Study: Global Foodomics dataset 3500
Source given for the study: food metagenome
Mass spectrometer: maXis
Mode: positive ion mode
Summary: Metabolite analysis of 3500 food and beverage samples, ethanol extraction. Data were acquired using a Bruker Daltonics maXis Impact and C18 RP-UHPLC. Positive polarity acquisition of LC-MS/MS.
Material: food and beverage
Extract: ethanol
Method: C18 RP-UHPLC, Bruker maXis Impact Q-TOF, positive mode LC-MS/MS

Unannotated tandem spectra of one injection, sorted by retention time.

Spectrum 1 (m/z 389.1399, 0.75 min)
205.068|100;389.139|15;387.122|14;206.072|6

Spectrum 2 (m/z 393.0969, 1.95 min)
319.059|100;301.049|25;337.068|18;320.063|16;232.065|11;250.077|9;275.068|7;277.051|7;257.061|6;248.057|5

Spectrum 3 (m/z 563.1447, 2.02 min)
319.060|100;563.143|16;301.050|15;320.063|15;337.071|11;275.073|5;232.065|3

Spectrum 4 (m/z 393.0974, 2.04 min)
319.059|100;301.050|17;320.065|13;337.067|12;232.064|8;275.067|7;250.074|7;277.049|5;257.060|5;214.053|4

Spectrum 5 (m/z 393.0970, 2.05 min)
319.059|100;301.049|23;320.064|18;337.069|13;232.065|9;257.061|8;250.073|6;277.051|6;275.071|6;248.058|6

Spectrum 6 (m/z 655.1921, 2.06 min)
319.060|100;393.097|25;563.142|21;301.048|15;564.146|14;320.065|11;337.073|9;394.100|5;321.059|5

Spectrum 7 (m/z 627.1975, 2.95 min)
351.086|100;333.075|48;627.198|25;334.064|20;352.091|13;342.082|11;610.167|11;291.068|10;290.071|8;369.099|8

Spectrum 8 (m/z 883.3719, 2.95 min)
295.129|100;235.107|18;296.132|16;180.102|16;277.119|10;260.092|6;263.103|4

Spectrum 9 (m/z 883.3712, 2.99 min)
295.128|100;296.132|17;180.102|16;235.108|15;277.117|8;260.092|7;263.102|4

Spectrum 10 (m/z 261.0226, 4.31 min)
149.012|100;131.000|70;167.021|48;184.991|24;131.049|17;166.977|11;98.977|8;150.016|8;185.034|7;189.056|5

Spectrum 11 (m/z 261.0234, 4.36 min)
149.013|100;131.001|71;167.022|51;131.049|24;189.056|17;184.994|9;166.979|8;112.990|6;153.003|6;203.000|6

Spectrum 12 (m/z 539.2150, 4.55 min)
245.091|100;120.080|43;180.102|37;203.081|29;175.086|18;246.097|17;235.107|9;360.118|8;181.106|6;147.091|5

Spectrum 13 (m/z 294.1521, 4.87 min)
157.049|100;133.050|31;139.003|21;115.038|15;157.013|9;129.022|7;158.052|6;111.005|5;120.084|4;149.010|3

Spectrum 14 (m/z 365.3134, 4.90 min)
194.152|100;209.154|15;212.162|14;195.154|11;180.115|7;286.230|4;277.225|4

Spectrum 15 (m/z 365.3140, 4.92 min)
194.151|100;209.154|28;180.115|14;212.162|12;195.155|9;277.226|6;286.230|5;189.119|5;285.729|4;210.156|3

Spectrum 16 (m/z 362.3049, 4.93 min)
209.154|100;194.151|39;180.115|31;276.724|17;285.729|15;189.119|10;218.159|9;200.150|7;286.231|5;277.226|5

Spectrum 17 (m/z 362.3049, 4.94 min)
209.153|100;194.152|69;180.115|33;285.728|23;276.725|16;189.120|10;218.159|9;212.162|8;200.150|8;286.229|5

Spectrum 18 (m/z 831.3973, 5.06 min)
427.193|100;428.197|24;367.172|14;429.201|5

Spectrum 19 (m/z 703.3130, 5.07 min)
427.193|100;367.172|25;428.197|23;368.174|5;307.154|4

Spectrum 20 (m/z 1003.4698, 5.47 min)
513.230|100;514.235|24;453.208|12;515.235|6;513.148|5

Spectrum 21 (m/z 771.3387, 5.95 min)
771.338|100;711.320|40;651.294|23;712.318|17;591.271|14;531.260|13;652.303|10;271.171|9;211.147|9;411.212|7

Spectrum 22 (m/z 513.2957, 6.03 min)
219.174|100;180.101|24;220.178|23;235.107|22;295.127|15;120.080|9;260.093|7;203.144|6;236.109|5;175.087|4

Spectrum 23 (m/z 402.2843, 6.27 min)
286.201|100;287.205|18;230.138|17;172.132|10;402.287|8;120.081|8;198.149|7;174.075|6;147.118|5;288.206|4

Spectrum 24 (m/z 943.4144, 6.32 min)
943.413|100;883.392|13;884.396|6;823.371|3;885.401|2;824.375|1;763.350|1;363.230|1;364.235|1;703.331|1

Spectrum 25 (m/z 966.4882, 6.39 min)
966.489|100;483.272|28;423.253|28;543.295|22;363.230|19;303.211|18;603.313|14;544.294|11;381.239|9;441.263|8

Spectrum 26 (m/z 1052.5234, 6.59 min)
1052.526|100;569.310|29;449.270|26;509.290|24;329.225|23;629.340|21;389.245|19;570.316|15;407.261|13;527.295|13

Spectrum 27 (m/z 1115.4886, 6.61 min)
1115.488|100;1055.469|8;1056.466|4;995.443|2;1057.473|2;536.308|1;656.350|1;596.328|1;415.264|1;996.451|1

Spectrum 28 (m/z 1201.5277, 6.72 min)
1201.525|100;1141.502|8;1142.506|4;1081.487|2;1143.513|2;682.358|1;442.283|1;562.323|1;441.281|1;622.346|1

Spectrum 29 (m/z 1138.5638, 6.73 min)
1138.563|100;475.281|27;535.309|23;715.369|22;595.328|21;655.349|20;355.241|19;415.262|18;775.397|14;553.311|13

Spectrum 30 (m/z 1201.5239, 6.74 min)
1201.526|100;1141.503|7;1142.509|4;1143.507|1;1081.476|1;622.346|1;682.366|1;609.248|1;562.323|1;742.387|1
